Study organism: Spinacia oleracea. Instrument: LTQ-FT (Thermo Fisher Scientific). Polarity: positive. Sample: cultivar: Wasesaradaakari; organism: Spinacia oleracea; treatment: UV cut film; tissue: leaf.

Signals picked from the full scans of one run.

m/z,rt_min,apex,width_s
1009.286,22.43,3.5e4,8
427.285,22.43,3.2e4,10
949.261,22.56,6.6e5,8
474.629,22.56,3.3e4,8
810.416,22.63,2.4e5,714
757.184,22.66,4.9e4,8
1069.342,22.70,3.1e4,10
979.270,22.76,2.8e6,8
489.635,22.76,1.5e5,8
996.301,22.76,4.8e4,8
847.231,22.76,3.4e4,8
326.430,22.76,3.2e4,8
841.352,22.87,6.4e4,8
235.181,22.90,1.4e5,18
495.114,22.93,5.3e4,10
609.219,23.00,4.9e4,8
803.204,23.03,2.8e5,12
455.192,23.03,1.1e5,8
252.087,23.03,5.0e4,10
490.229,23.03,4.2e4,8
457.207,23.09,2.0e5,10
492.245,23.09,4.8e4,8
965.259,23.09,3.5e4,8
425.093,23.16,5.9e4,10
650.267,23.16,4.5e4,10
350.117,23.16,3.0e4,29
633.240,23.19,4.9e4,14
833.214,23.22,1.1e6,8
416.606,23.22,5.4e4,8
235.181,23.26,1.3e5,15
649.235,23.26,3.6e4,12
839.337,23.32,4.4e4,8
589.192,23.45,5.3e5,10
1281.579,23.45,1.8e5,10
624.230,23.45,7.6e4,8
979.274,23.48,6.0e4,8
1083.358,23.48,5.3e4,8
467.159,23.58,7.5e4,10
933.311,23.58,3.3e4,8
622.214,23.61,3.7e4,16
609.219,23.65,1.3e5,10
495.332,23.65,3.1e4,10
540.613,23.71,4.0e4,142
431.192,23.87,2.2e5,8
448.218,23.87,6.2e4,9
861.377,23.87,4.3e4,8
490.229,23.90,4.2e4,10
1251.568,23.93,1.6e5,8
473.202,23.93,1.2e5,10
1119.525,24.00,3.2e4,10
817.220,24.06,4.3e5,8
847.229,24.25,1.8e6,8
423.614,24.25,8.4e4,8
622.214,24.25,5.6e4,10
235.181,24.28,1.7e5,29
609.219,24.28,6.7e4,10
817.221,24.32,1.6e5,8
811.920,24.38,3.1e4,77
509.093,24.42,4.7e4,10
693.278,24.42,4.4e4,12
592.204,24.51,1.0e5,10
1353.267,24.65,5.0e4,14
1015.201,24.68,1.0e5,16
1370.294,24.68,3.7e4,16
677.136,24.72,8.1e4,18
485.109,24.72,7.1e4,12
823.174,24.72,5.8e4,12
694.163,24.75,1.6e5,16
1032.228,24.75,1.1e5,14
947.346,24.75,4.4e4,24
847.230,24.78,3.0e4,8
1001.461,24.82,5.6e4,8
979.449,24.82,3.9e4,16
597.240,24.89,3.1e4,8
1131.387,25.06,3.6e4,18
552.858,25.09,3.3e4,15
523.108,25.12,7.3e6,10
174.372,25.12,1.8e5,10
261.557,25.12,8.8e4,10
691.064,25.12,4.9e4,11
789.782,25.12,3.7e4,8
502.594,25.12,3.1e4,8
1045.212,25.15,1.2e6,10
523.097,25.15,2.1e5,11
523.121,25.15,7.9e4,10
614.282,25.15,5.0e4,15
523.082,25.15,4.8e4,10
522.603,25.15,4.4e4,10
552.851,25.15,4.4e4,8
425.274,25.15,3.1e4,11
691.083,25.20,3.3e4,15
540.948,25.42,4.4e4,45
755.335,25.57,3.3e4,9
679.299,25.60,1.1e5,9
540.613,25.63,4.6e4,48
235.181,25.69,1.5e5,65
523.146,25.75,3.9e4,9
507.114,25.83,3.8e5,8
537.124,25.97,4.2e6,10
235.181,25.97,1.6e5,10
179.044,25.97,8.4e4,9
614.269,25.97,3.1e4,31
1073.242,26.00,9.8e5,9
268.562,26.00,1.6e5,9
1145.403,26.00,5.9e4,13
268.565,26.00,4.6e4,9
536.619,26.00,3.9e4,9
789.763,26.00,3.6e4,10
552.840,26.00,3.6e4,5
394.886,26.00,3.3e4,12
502.583,26.00,3.0e4,12
691.049,26.03,3.6e4,15
572.265,26.11,1.1e5,8
235.181,26.14,1.5e5,17
677.283,26.14,4.7e4,8
235.181,26.44,1.5e5,13
1397.626,26.50,4.2e4,7
1118.726,26.59,5.4e4,74
377.217,26.59,4.0e4,9
350.117,26.59,3.0e4,46
540.613,26.62,4.8e4,101
1123.682,26.72,3.2e4,74
235.181,26.75,1.6e5,42
1265.583,27.00,1.4e5,10
1282.609,27.00,3.8e4,10
503.338,27.29,3.0e4,19
1367.616,27.33,4.4e5,10
1089.514,27.33,8.8e4,10
1368.118,27.33,7.8e4,8
1384.642,27.33,5.4e4,10
1385.622,27.33,4.6e4,10
812.416,27.33,4.0e4,10
932.353,27.43,5.2e4,14
932.640,27.43,4.9e4,15
1235.574,27.47,3.1e5,10
235.181,27.47,1.6e5,30
679.370,27.47,8.3e4,21
825.429,27.47,6.8e4,8
1103.530,27.47,6.3e4,10
1252.600,27.47,5.7e4,10
957.472,27.47,5.0e4,10
1253.578,27.47,4.1e4,10
932.496,27.54,5.7e4,18
932.782,27.54,3.5e4,15
932.926,27.54,3.2e4,15
1041.131,27.65,3.9e4,10
691.081,27.65,3.7e4,21
521.093,27.68,3.7e6,10
1041.181,27.68,6.0e5,10
260.546,27.68,1.4e5,10
173.700,27.68,7.1e4,7
260.550,27.68,4.0e4,10
614.295,27.68,3.6e4,17
235.181,27.88,1.7e5,55
1235.573,27.91,4.4e5,9
1252.600,27.91,5.4e4,9
1103.530,27.91,4.0e4,14
679.370,27.91,3.8e4,13
1236.075,27.91,3.0e4,6
812.416,27.91,2.9e4,13
616.291,27.97,3.0e4,9
600.296,28.09,4.0e4,13
1103.530,28.13,9.4e4,9
679.370,28.13,3.9e4,9
235.181,28.25,1.2e5,11
540.948,28.34,4.4e4,41
505.098,28.48,5.6e5,8
1009.191,28.48,5.0e4,6
1039.203,28.53,6.4e4,8
267.554,28.58,7.5e4,6
535.108,28.61,2.2e6,10
1069.211,28.61,4.0e5,8
1143.386,28.61,4.1e4,13
614.277,28.61,3.1e4,15
691.060,28.64,3.1e4,20
593.115,28.67,3.5e4,7
350.117,28.87,3.1e4,25
969.551,28.99,1.1e5,17
807.625,28.99,7.8e4,17
969.753,28.99,6.7e4,20
969.952,28.99,4.3e4,18
968.950,29.02,3.3e4,22
1409.627,29.05,2.2e5,10
969.150,29.05,7.3e4,20
600.296,29.05,5.3e4,10
1426.654,29.05,3.5e4,10
1277.584,29.05,3.1e4,10
807.959,29.09,2.4e5,18
235.181,29.09,1.6e5,39
969.351,29.09,9.0e4,22
807.792,29.12,1.8e5,20
844.310,29.18,1.6e5,17
235.181,29.18,1.5e5,13
1013.373,29.18,5.2e4,19
843.976,29.18,5.0e4,13
844.143,29.21,1.1e5,21
1013.572,29.21,3.7e4,15
1013.172,29.24,5.1e4,19
1012.772,29.24,3.9e4,19
1012.972,29.27,5.9e4,21
1277.583,29.30,3.5e4,7
607.131,29.58,3.2e4,9
810.416,29.86,3.0e5,969
669.146,29.92,9.2e4,9
1044.766,30.01,3.1e4,15
1044.967,30.04,4.1e4,16
1045.167,30.04,3.1e4,22
1045.368,30.07,3.2e4,18
235.181,30.13,1.5e5,7
699.157,30.22,6.3e5,9
235.181,30.31,1.4e5,13
810.917,30.74,2.6e5,921
683.162,30.86,3.6e4,9
713.172,31.20,3.0e5,9
992.757,31.23,1.2e5,18
992.957,31.26,1.7e5,18
993.158,31.26,1.7e5,18
993.358,31.26,1.4e5,16
793.387,31.26,6.0e4,7
828.425,31.26,3.0e4,9
993.559,31.29,8.5e4,16
992.556,31.32,4.5e4,20
235.181,31.57,1.6e5,9
683.162,31.57,1.0e5,9
811.419,31.66,1.1e5,968
350.117,31.69,3.1e4,177
1004.326,32.17,2.0e5,18
1004.075,32.17,1.9e5,18
1004.827,32.17,9.8e4,18
1003.824,32.17,7.9e4,18
803.461,32.20,3.6e4,18
803.661,32.23,4.4e4,18
803.861,32.23,3.8e4,18
667.131,32.46,8.4e4,10
350.117,32.49,3.2e4,63
235.181,32.77,1.6e5,43
697.141,32.80,4.8e5,9
649.344,33.08,3.8e5,10
666.371,33.08,1.2e5,10
631.334,33.08,7.0e4,10
487.291,33.08,3.1e4,10
316.285,33.08,3.0e4,10
235.181,33.64,1.5e5,15
649.344,33.70,6.1e5,8
666.371,33.70,1.6e5,11
487.291,33.70,3.5e4,10
235.181,33.89,1.4e5,11
711.157,33.89,1.4e5,9
235.181,34.05,1.5e5,11
361.092,34.23,3.6e4,11
681.146,34.26,2.2e5,11
235.181,34.30,1.6e5,28
350.117,34.30,3.2e4,100
1276.925,34.36,3.7e4,11
839.429,34.70,5.0e4,10
825.392,34.80,5.9e4,33
1237.691,34.93,3.3e4,10
235.181,35.34,1.5e5,66
540.613,35.71,7.7e4,463
540.948,35.90,5.9e4,472
350.117,35.90,2.9e4,45
1092.070,36.03,1.4e5,10
1092.320,36.03,1.4e5,14
1091.819,36.03,4.2e4,14
235.181,36.06,1.5e5,37
1092.821,36.06,8.9e4,14
1455.422,36.06,3.3e4,14
485.288,36.10,3.5e4,41
235.181,36.30,1.6e5,32
677.375,36.33,1.6e6,12
694.402,36.33,3.5e5,12
659.366,36.33,2.7e5,12
1353.747,36.33,1.2e5,8
515.322,36.33,1.0e5,12
497.312,36.33,8.6e4,12
1118.727,36.33,7.4e4,65
338.687,36.33,5.5e4,12
1285.652,36.33,5.2e4,12
1370.774,36.33,5.0e4,10
353.269,36.33,5.0e4,12
1335.737,36.33,3.4e4,8
691.052,36.33,3.0e4,8
809.397,36.43,1.6e5,28
1232.361,36.43,7.8e4,12
826.424,36.47,3.2e4,22
823.377,36.51,1.2e5,28
504.318,36.89,4.1e4,10
487.291,36.93,8.3e4,10
469.280,36.93,7.3e4,11
235.181,36.99,1.4e5,13
691.050,36.99,4.9e4,13
614.273,36.99,4.9e4,9
552.847,36.99,3.9e4,9
699.358,36.99,3.5e4,14
1103.706,36.99,3.1e4,1558
677.375,37.02,2.0e6,11
694.402,37.02,3.6e5,14
1353.746,37.02,2.8e5,9
515.322,37.02,2.6e5,11
659.365,37.02,1.1e5,11
353.269,37.02,8.1e4,11
1370.773,37.02,7.4e4,11
1285.651,37.02,6.1e4,12
338.687,37.02,5.7e4,11
253.082,37.02,4.6e4,7
736.412,37.02,4.0e4,11
225.796,37.02,3.9e4,9
614.265,37.02,3.3e4,9
929.455,37.05,9.7e4,9
614.292,37.05,4.5e4,7
552.863,37.05,3.8e4,14
691.072,37.05,3.7e4,32
1148.602,37.05,3.7e4,11
789.793,37.05,3.1e4,41
502.606,37.05,3.0e4,12
253.086,37.08,2.2e6,12
505.165,37.08,2.0e5,9
126.543,37.08,6.2e4,9
691.062,37.08,4.2e4,14
614.280,37.08,4.1e4,9
789.777,37.08,3.7e4,19
861.361,37.08,3.4e4,12
552.854,37.08,3.2e4,18
1382.081,37.08,3.1e4,16
126.543,37.13,3.1e4,5
599.411,37.36,4.9e4,15
235.181,37.39,1.7e5,21
476.278,37.46,1.3e5,9
962.563,37.46,3.7e4,7
487.291,37.49,3.1e5,11
504.318,37.49,1.2e5,11
990.602,37.49,4.0e4,7
325.238,37.49,3.8e4,9
1095.567,37.49,3.5e4,11
973.576,37.49,3.3e4,7
364.321,37.58,1.2e5,9
235.181,37.83,1.6e5,66
807.382,37.86,3.5e4,22
476.278,38.07,5.0e5,10
1073.840,38.12,3.2e4,21
679.391,38.46,5.9e4,10
235.181,38.62,1.4e5,8
518.325,39.06,1.6e5,11
235.181,39.09,1.6e5,179
540.613,39.09,8.0e4,260
679.391,39.21,6.5e4,11
423.275,39.43,5.9e4,11
620.365,39.43,3.0e4,11
541.282,39.62,3.5e4,25
518.325,39.79,6.6e5,11
1102.571,39.79,3.8e4,11
1126.602,39.79,3.2e4,11
1102.824,39.81,4.0e4,14
995.613,39.81,3.4e4,9
478.293,39.84,4.7e5,11
599.411,39.92,1.8e5,11
284.331,39.97,2.2e5,8
655.391,40.06,3.2e5,11
672.418,40.06,9.6e4,13
637.381,40.06,5.0e4,13
235.181,40.28,1.5e5,13
793.403,40.43,3.1e4,29
478.293,40.54,8.7e5,11
955.582,40.54,5.0e4,10
497.312,40.77,9.4e4,11
515.322,40.77,9.4e4,11
532.349,40.77,7.1e4,11
655.391,40.98,2.4e5,11
672.418,40.98,9.8e4,11
493.338,40.98,3.1e4,11
236.184,41.29,3.0e4,29
515.322,41.36,1.0e6,12
532.349,41.36,2.7e5,14
1029.639,41.36,2.5e5,10
353.269,41.36,1.4e5,12
1046.667,41.36,1.3e5,12
574.360,41.36,4.1e4,14
257.661,41.36,3.0e4,12
497.312,41.39,7.8e4,14
1123.599,41.39,6.4e4,14
583.415,41.69,7.7e5,11
541.282,41.69,3.0e4,56
454.294,41.83,6.1e4,12
520.341,42.18,2.8e5,13
540.948,42.21,6.7e4,417
741.528,42.47,3.6e4,180
454.293,42.79,1.3e6,12
235.181,42.79,1.4e5,15
907.581,42.79,1.2e5,12
227.146,42.82,4.5e4,8
784.578,42.85,3.1e4,380
541.282,42.99,3.1e4,41
235.181,43.08,1.4e5,7
520.340,43.16,6.9e5,15
1128.618,43.16,4.4e4,15
783.575,43.27,1.2e5,390
740.524,43.38,7.8e4,184
480.309,44.02,9.7e4,22
541.282,44.02,3.0e4,9
782.571,44.14,2.5e5,380
